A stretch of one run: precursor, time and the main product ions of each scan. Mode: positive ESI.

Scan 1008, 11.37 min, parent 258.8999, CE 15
249.315 40
242.149 57
186.970 64
167.079 100
162.128 70
162.108 47
160.113 30
149.085 49
146.098 98
133.037 68
131.086 40
123.080 34
110.073 34

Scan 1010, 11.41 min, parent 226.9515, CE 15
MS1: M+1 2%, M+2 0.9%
221.249 62
221.005 56
202.097 100
200.196 62
185.969 92
176.051 85
173.224 75
173.104 70
162.106 62
143.045 67
139.861 58
134.097 90
128.051 73
116.981 62

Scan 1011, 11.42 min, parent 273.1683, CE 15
273.171 100
232.260 42
229.170 36
229.135 51
217.090 29
209.146 30
201.142 60
201.044 30
198.091 22
190.118 30
184.077 21
160.939 25
157.074 23
107.070 29

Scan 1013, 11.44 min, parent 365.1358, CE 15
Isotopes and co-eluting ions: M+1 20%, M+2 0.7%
365.140 86
360.793 100
308.093 55
306.160 88
231.096 52
219.128 38
209.202 48
201.026 38
188.057 48
174.099 48

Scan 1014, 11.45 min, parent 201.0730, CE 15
173.081 49
169.088 69
161.084 100
141.058 89
130.028 94
123.099 83
122.073 43
114.095 56

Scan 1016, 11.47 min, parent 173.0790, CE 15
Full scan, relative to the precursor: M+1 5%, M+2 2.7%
167.056 77
165.825 100
159.067 59
157.092 69
155.144 62
146.072 49
145.078 54
142.079 69
139.910 44
124.866 48
120.058 61
118.155 72
115.041 62
114.985 51

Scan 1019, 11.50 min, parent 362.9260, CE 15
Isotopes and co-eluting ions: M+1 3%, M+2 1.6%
326.180 88
316.152 60
284.294 64
281.141 60
272.020 100
264.178 56
254.064 56

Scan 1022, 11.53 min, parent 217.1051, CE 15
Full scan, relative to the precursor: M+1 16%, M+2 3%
217.107 91
211.900 56
194.880 67
194.028 42
190.877 45
176.116 62
175.121 60
173.911 65
146.813 100
144.904 56
143.841 60
142.074 53
136.055 55
116.054 56

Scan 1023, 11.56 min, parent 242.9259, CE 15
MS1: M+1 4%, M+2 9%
226.123 36
225.075 33
204.107 25
187.120 59
184.089 29
183.124 28
172.089 79
170.097 25
161.110 26
136.094 39
128.066 51
124.089 100
121.076 39
115.959 30

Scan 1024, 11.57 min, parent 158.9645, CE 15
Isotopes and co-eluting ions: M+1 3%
145.075 100
132.080 100
122.071 87

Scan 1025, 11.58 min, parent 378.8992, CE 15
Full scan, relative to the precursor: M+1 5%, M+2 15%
306.145 40
217.121 38
201.862 48
186.915 83
186.132 76
179.065 38
165.123 40
142.939 45
136.113 55
108.081 100

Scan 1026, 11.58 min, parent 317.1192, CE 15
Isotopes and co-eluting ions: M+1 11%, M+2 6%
317.118 100
259.118 44
231.100 50
231.035 37
205.066 35
195.159 31
188.118 33
187.062 44
162.107 46
161.105 40
149.092 54
147.106 37
121.909 40
109.067 42

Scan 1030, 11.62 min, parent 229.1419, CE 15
229.144 96
216.123 73
186.134 60
174.130 44
170.097 44
169.078 44
160.061 44
158.094 96
143.071 47
142.085 87
134.074 100
132.104 58
107.070 62
107.059 91

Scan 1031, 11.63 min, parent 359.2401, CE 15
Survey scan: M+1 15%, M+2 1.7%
359.239 100
302.138 5
291.096 4
290.709 4
281.892 5
271.833 6
269.110 5
258.186 9
254.156 6
236.119 5
223.109 8
211.761 4
185.113 6

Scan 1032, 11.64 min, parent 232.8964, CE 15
217.088 32
187.052 61
186.106 100
174.127 77
173.068 29
162.115 32
157.086 38
148.089 36
146.096 36
145.088 41
135.108 32
132.092 29
123.065 64
107.085 39

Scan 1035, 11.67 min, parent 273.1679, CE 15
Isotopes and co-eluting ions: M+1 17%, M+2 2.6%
264.134 31
249.820 16
238.118 25
227.133 28
225.241 33
221.184 40
216.123 23
203.949 18
192.085 17
189.150 21
184.113 21
174.101 19
167.085 100
119.088 29

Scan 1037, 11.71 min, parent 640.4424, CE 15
640.443 100
625.943 4
585.905 8
583.316 4
543.275 5
492.291 4
398.744 5
369.197 5
353.891 4
312.301 4
283.264 14
174.937 6
107.965 4
106.950 5

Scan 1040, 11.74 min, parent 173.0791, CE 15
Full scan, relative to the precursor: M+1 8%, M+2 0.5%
169.197 59
169.177 70
169.096 86
158.093 86
143.185 100
143.079 68
141.069 93
132.083 89
131.072 80
126.048 55
121.165 82
108.022 61
106.032 68
105.879 75

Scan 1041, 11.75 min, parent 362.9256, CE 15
351.141 40
340.409 100
324.853 54
303.140 31
299.121 31
292.156 35
249.953 31
235.077 63
219.101 29
158.961 50
132.062 29
129.032 31

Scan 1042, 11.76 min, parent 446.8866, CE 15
444.454 46
423.994 52
403.668 46
383.898 46
360.821 36
317.049 38
224.028 44
222.248 100
218.201 58
206.776 56
184.890 57
184.885 45
170.944 62
132.987 58

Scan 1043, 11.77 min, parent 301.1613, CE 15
301.164 90
257.148 58
257.128 79
255.161 62
245.105 48
215.092 69
201.099 59
187.085 62
184.085 66
180.901 69
178.063 83
119.086 52
110.072 100

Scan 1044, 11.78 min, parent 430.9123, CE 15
393.951 22
377.164 33
355.227 34
355.049 14
347.349 33
312.300 29
312.293 20
311.297 100
226.955 43
158.970 16
158.960 44

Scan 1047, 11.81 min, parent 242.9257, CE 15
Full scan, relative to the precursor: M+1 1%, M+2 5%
237.272 38
203.129 55
202.097 38
201.103 70
198.128 70
193.045 90
187.123 70
185.107 40
164.001 83
124.085 80
123.093 100
120.077 55
119.061 62
115.056 60

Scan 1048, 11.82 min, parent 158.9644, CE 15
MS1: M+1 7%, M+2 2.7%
156.079 48
145.082 43
143.071 81
134.098 55
128.054 100
116.049 62

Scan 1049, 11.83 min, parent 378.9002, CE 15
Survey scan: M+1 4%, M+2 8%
373.263 30
311.988 61
278.989 43
237.102 28
197.080 56
184.889 33
159.068 100

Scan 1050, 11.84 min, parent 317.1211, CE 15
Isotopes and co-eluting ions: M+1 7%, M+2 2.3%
317.123 100
272.203 70
270.870 20
261.145 36
217.150 30
206.858 76
205.182 24
202.884 20
162.126 27
161.107 43

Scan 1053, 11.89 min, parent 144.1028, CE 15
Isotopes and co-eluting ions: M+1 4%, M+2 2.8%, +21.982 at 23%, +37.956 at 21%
144.101 97
132.080 100
129.050 69
127.054 61
119.015 85
106.064 72
105.954 38

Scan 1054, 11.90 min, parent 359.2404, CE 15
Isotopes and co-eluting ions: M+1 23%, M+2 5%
359.240 100
348.382 5
320.131 7
263.131 4
263.108 3
237.088 5
231.056 5
203.138 7
182.146 5
169.046 3
158.813 5

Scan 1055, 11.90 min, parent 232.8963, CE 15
219.164 54
194.081 100
190.097 77
176.119 46
162.131 42
159.098 50
158.097 46
156.083 42
154.066 90
149.107 42
147.107 54
146.098 54
116.047 52
107.088 42

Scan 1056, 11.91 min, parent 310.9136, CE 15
278.161 88
260.091 62
253.130 81
217.136 73
208.086 58
197.097 85
196.075 69
184.106 62
177.073 77
107.048 100

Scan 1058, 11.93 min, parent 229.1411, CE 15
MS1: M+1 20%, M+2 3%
229.142 46
213.114 42
212.061 50
202.939 57
200.116 36
196.202 57
171.208 61
159.189 39
158.098 100
157.064 56
149.000 40
148.116 46
132.106 36
115.131 41

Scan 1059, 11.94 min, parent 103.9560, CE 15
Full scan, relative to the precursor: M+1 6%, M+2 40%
102.094 100

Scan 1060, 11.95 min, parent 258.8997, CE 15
219.041 33
213.111 100
191.079 29
176.145 31
175.095 96
172.112 42

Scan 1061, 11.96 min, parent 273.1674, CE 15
273.167 100
198.124 18
191.093 36
189.138 27
179.788 20
174.127 26
164.932 19
157.092 29
149.111 22
145.075 26
132.083 17
110.061 26

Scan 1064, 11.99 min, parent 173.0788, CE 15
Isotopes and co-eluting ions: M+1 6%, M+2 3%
173.082 54
165.125 100
149.887 57
146.096 92
145.083 51
144.082 81
143.995 62
132.069 64
131.059 74
130.073 49
129.085 45
126.084 100
123.960 72
101.101 45

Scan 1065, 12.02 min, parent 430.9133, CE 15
383.135 25
375.343 42
312.294 19
311.301 38
311.289 100
305.110 29
258.817 18
185.099 17
184.888 27
167.081 68
158.965 92

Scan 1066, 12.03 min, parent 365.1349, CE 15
327.085 47
306.937 75
230.082 50
210.125 47
173.096 100
157.071 50

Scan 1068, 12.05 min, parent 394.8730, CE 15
371.795 100
364.144 29
357.143 68
307.828 45
303.227 23
262.740 27
232.930 34
160.902 34
148.927 71

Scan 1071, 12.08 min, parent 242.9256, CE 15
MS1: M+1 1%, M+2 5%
229.135 39
227.123 42
217.088 51
207.774 56
207.195 82
189.089 39
188.081 100
183.070 44
180.082 56
170.904 53
158.100 70
144.079 42
109.064 56
100.078 44

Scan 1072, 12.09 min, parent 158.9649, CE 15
147.079 54
144.082 54
144.054 100
142.065 54
135.090 52
133.090 93
133.080 86
130.065 71
116.057 100
115.054 63

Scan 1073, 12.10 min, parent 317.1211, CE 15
317.123 98
288.148 49
247.251 34
237.115 100
184.976 37
184.884 73
176.994 34

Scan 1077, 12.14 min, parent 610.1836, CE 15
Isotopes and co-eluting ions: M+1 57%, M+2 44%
402.981 9
400.984 28
357.069 25
356.070 52
355.071 100
282.049 13
281.053 45
268.998 15
266.999 50
222.086 14
221.085 41
149.046 10
148.065 9
147.066 15

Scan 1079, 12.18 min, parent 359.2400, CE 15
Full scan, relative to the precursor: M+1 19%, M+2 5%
359.242 53
359.236 100
344.968 9
326.967 10
321.146 8
319.222 7
313.194 22
296.920 6
289.951 13
263.062 8
249.077 10
185.094 6
146.074 8
117.072 7

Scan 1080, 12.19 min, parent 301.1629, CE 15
285.027 38
264.130 51
218.115 44
216.970 49
212.243 59
183.095 95
181.088 100
177.052 82
131.044 49

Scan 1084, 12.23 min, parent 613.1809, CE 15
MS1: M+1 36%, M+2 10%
359.069 63
357.078 33
357.066 39
356.069 97
355.072 100
355.064 39
328.962 28
283.049 35
281.054 82
268.998 39
267.001 45
222.089 25
221.082 33
122.925 30

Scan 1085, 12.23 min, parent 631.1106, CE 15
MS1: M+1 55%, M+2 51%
631.104 100
616.053 34
604.430 39
531.964 37
527.111 30
461.553 34
430.881 34
387.133 35
370.708 27
263.921 29
207.007 47
174.942 28
166.087 31
122.926 61

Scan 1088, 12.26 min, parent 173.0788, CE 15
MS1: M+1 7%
162.100 61
157.080 49
157.047 52
148.089 36
148.081 71
145.085 41
140.925 42
137.824 48
137.112 43
132.083 100
131.076 75
128.061 52
117.056 43
112.873 91

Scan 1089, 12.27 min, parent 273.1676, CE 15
273.166 70
231.082 42
227.787 75
222.100 72
215.160 100
215.117 42
215.067 40
214.114 45
200.064 38
189.056 43
172.112 51
155.826 40
152.109 77
132.001 43

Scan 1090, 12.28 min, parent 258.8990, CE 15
242.752 44
217.146 42
204.105 100
203.153 38
198.131 38
189.126 38
188.141 47
161.072 42
160.089 37
149.083 42
148.089 53
147.114 76
136.090 49
119.061 42

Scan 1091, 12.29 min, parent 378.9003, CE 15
350.104 44
285.230 37
266.052 100
184.890 41
175.080 46
173.076 41
105.073 65

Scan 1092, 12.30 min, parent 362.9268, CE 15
351.697 25
333.147 35
325.146 61
321.325 32
319.158 46
281.873 28
281.121 100
280.105 32
267.069 30
207.027 28
149.073 33

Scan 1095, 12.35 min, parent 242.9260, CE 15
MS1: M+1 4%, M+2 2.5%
240.225 80
226.101 43
204.159 43
197.113 91
187.109 43
173.123 54
173.117 63
172.095 54
159.066 49
158.097 49
145.064 43
124.086 100
115.054 57
102.092 63

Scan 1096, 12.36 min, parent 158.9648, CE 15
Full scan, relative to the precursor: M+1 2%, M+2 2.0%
146.073 84
146.063 28
143.071 98
132.055 38
115.056 100
104.039 32

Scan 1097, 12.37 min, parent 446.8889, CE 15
402.335 31
379.292 42
342.015 33
295.342 56
275.956 67
266.205 33
227.026 31
177.888 52
165.973 29
159.179 54
140.070 33
123.100 100
107.967 50
103.057 35

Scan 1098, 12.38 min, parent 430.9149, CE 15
428.287 90
424.039 56
393.302 45
391.138 41
384.221 79
357.130 60
312.296 49
311.300 100
311.293 94
306.104 36
273.178 51
186.914 36
182.969 77
158.964 86

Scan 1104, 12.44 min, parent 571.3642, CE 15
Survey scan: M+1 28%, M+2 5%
571.373 41
571.357 100
538.289 5
530.522 5
495.822 6
493.450 3
492.521 3
449.171 4
436.364 5
355.153 5
352.782 4
330.159 6
219.063 3
207.094 8

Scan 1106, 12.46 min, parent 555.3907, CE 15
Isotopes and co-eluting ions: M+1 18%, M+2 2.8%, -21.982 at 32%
555.394 100
403.181 9
402.422 5
316.187 6
316.179 6
315.179 49
314.250 5
314.185 68
313.181 50
313.174 19
284.055 8
282.806 5
199.977 8
138.909 5

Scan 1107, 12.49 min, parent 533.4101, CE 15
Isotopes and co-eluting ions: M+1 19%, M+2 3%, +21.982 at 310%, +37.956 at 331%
488.214 68
432.011 70
349.035 68
319.181 55
311.087 53
303.949 70
289.682 100
281.051 55
279.912 58
184.893 65
180.019 73
158.968 65
134.017 53
128.071 70

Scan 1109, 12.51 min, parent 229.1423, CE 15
229.142 49
175.097 74
174.091 67
174.068 67
173.097 53
162.131 51
161.083 51
159.087 51
150.067 100
149.081 51
148.089 46
131.063 59
124.088 58
117.073 72

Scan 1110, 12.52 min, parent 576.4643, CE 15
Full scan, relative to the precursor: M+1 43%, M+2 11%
554.241 57
520.128 78
488.776 81
481.238 59
398.188 51
374.192 62
369.119 46
356.069 92
341.063 43
253.105 65
238.932 51
232.810 51
159.973 100
112.072 54

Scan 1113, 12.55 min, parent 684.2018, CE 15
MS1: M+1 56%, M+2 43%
431.081 27
429.089 69
400.982 24
356.075 33
355.067 69
343.011 26
342.018 34
341.016 100
324.985 27
285.010 28
281.051 26
266.996 32
221.086 29
207.032 44

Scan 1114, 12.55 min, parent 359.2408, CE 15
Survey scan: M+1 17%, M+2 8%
359.241 100
335.176 9
315.145 6
287.777 5
277.132 12
276.824 6
253.171 7
252.998 8
224.029 6
219.107 5
196.971 6
182.905 8
158.962 7
156.011 6

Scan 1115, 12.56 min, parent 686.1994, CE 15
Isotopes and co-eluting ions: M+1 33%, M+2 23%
432.087 46
431.082 46
430.089 71
382.802 33
345.020 40
343.017 90
343.008 35
342.022 41
342.014 46
341.020 100
223.080 48
208.034 42
207.031 38
147.068 38

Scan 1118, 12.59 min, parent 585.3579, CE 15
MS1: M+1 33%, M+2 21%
585.352 100
579.662 35
504.226 38
465.539 38
423.187 40
420.036 41
388.441 34
387.394 36
371.226 31
340.784 35
302.786 42
302.309 44
192.240 32
173.793 38

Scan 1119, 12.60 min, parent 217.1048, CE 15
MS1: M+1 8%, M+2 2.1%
217.105 100
204.077 27
187.048 29
186.203 20
162.103 22
155.942 23
149.091 23
147.095 18
145.089 22
127.093 15
122.070 37
119.059 24
117.057 16
108.003 27

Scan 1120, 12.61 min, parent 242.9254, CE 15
228.120 41
219.847 38
188.122 54
188.096 59
171.098 90
142.064 59
141.068 41
128.085 100

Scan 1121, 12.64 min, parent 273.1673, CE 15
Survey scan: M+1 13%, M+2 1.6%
273.164 100
254.191 13
236.115 12
229.138 8
217.132 9
193.072 15
168.091 15
152.060 11
149.074 13
147.094 13
133.088 19
132.908 8
130.070 11
119.111 15

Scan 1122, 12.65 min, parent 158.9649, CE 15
157.096 70
147.080 73
142.065 83
132.069 53
115.070 100

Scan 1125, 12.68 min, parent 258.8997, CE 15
241.206 27
241.113 25
232.737 30
213.142 37
200.078 25
188.080 26
174.099 32
150.067 27
149.117 33
148.088 36
146.093 24
137.884 100
132.048 29
128.065 24

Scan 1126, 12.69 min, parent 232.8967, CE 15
203.097 40
200.207 36
193.141 36
192.152 82
174.130 38
162.131 47
159.090 33
151.099 39
136.062 44
135.054 37
133.088 32
132.081 32
131.074 56
130.070 100

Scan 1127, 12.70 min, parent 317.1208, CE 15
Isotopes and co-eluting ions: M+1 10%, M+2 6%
317.122 100
311.868 25
273.148 16
257.167 15
226.267 30
176.148 20
157.089 24
155.107 23
151.091 23
146.012 16
122.923 28

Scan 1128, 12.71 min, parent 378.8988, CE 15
303.248 53
267.186 64
264.116 56
248.089 42
244.287 100
158.965 67

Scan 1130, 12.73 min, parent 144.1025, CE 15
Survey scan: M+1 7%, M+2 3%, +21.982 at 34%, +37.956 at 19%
144.106 100
142.067 28
134.089 32
133.088 33
130.064 37
129.909 28
120.973 50
117.073 32
115.932 68
115.054 29
107.922 32
105.069 78
103.956 27
103.061 67

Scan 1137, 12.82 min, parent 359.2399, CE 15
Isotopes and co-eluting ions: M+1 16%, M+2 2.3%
359.243 100
359.235 33
322.808 6
303.214 5
297.131 6
287.782 9
252.015 10
245.148 9
240.269 5
237.118 7
166.121 8
147.080 6
133.025 7
105.035 6

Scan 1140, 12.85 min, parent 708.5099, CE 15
690.927 45
666.485 94
664.456 100
621.778 70
610.576 62
608.396 57
496.261 47
495.263 97
495.248 69
350.016 43
312.300 68
242.928 74
232.810 51
184.053 49

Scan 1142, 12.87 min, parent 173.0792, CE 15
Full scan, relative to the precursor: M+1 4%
169.846 80
168.018 64
166.978 44
159.107 65
158.074 62
146.878 49
146.097 55
137.981 47
136.077 58
133.995 73
133.075 64
118.057 40
107.858 100
104.002 44

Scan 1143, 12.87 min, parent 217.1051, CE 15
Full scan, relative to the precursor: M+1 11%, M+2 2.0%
217.106 100
217.102 58
202.094 49
186.090 32
173.105 53
156.050 51
155.987 38
148.115 37
148.105 41
134.095 42
133.086 41
129.962 32
128.065 30
109.014 29

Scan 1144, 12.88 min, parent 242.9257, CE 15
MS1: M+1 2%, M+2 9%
227.135 15
212.259 28
201.113 20
194.004 28
186.066 23
184.089 32
184.075 34
174.073 22
169.072 31
161.983 32
148.111 27
124.085 100
123.084 26
116.975 16

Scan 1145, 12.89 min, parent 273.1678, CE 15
215.127 79
214.100 59
202.155 65
199.094 100
188.108 74
187.105 65
180.085 76
174.130 65
170.101 53
152.064 50
137.059 62
135.092 70
133.076 82
107.061 62

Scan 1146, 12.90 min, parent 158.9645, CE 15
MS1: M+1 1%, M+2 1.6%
145.075 23
142.999 21
132.077 39
119.061 30
115.056 100

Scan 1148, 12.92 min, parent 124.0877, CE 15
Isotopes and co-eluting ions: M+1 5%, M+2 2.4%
124.090 100
110.066 10
110.062 21
109.907 19
106.021 29

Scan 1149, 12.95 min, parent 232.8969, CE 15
221.139 42
201.048 29
191.134 60
179.961 33
178.126 100
178.098 47
175.122 40
174.130 36
174.124 36
170.025 51
148.998 45
143.061 31
134.081 38
120.983 53

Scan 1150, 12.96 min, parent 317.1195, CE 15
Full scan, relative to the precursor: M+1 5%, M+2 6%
288.147 90
276.140 36
260.156 41
256.171 46
194.958 92
173.118 100
164.120 38
120.077 54

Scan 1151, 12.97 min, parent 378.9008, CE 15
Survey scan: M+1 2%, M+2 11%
324.980 36
323.170 36
281.734 34
240.122 57
215.132 72
197.109 45
195.123 43
190.025 60
184.893 40
184.800 34
182.968 32
174.939 100
173.078 83
149.073 70

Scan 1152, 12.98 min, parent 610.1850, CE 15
580.671 34
579.118 22
400.986 26
360.159 24
355.068 100
328.687 47
267.000 93
249.993 27
240.093 30
223.080 23
221.084 27
207.035 29
184.889 23
135.003 41

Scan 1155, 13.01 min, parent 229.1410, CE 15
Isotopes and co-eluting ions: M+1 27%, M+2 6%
229.143 100
205.825 30
202.126 23
201.114 18
186.108 21
175.095 21
173.085 34
160.071 30
158.095 30
148.089 28
147.089 18
146.099 24
130.062 25
121.076 30

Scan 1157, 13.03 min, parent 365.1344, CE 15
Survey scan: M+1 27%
349.661 39
348.205 26
298.907 35
298.324 100
293.160 39
250.136 30
232.090 33
230.150 43
204.993 33
201.114 28
188.111 41
166.082 61
147.120 35
125.071 38

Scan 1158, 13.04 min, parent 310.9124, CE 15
297.133 55
295.158 47
274.185 55
239.094 32
235.135 100
224.127 36
201.123 30
169.985 40
147.091 60
130.070 60
120.057 40
112.097 30

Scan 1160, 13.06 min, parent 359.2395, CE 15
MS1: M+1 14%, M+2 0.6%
359.239 100
352.755 8
333.852 8
302.137 9
250.929 13
248.923 7
224.029 7
220.021 8
201.766 8
187.012 10
167.200 10
146.184 11
117.072 8
108.852 7

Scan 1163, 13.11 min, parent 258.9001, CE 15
212.148 100
201.079 49
177.140 82
174.116 46
158.094 54
151.034 64
146.097 46
143.089 49
138.104 54
137.090 56
131.063 49
131.052 95
115.051 56
106.072 82

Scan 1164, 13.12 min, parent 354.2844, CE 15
308.842 100
286.074 37
231.121 32
230.138 61
196.111 33
148.087 33
147.078 58
103.075 40

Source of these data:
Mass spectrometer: Waters SYNAPT G2-S
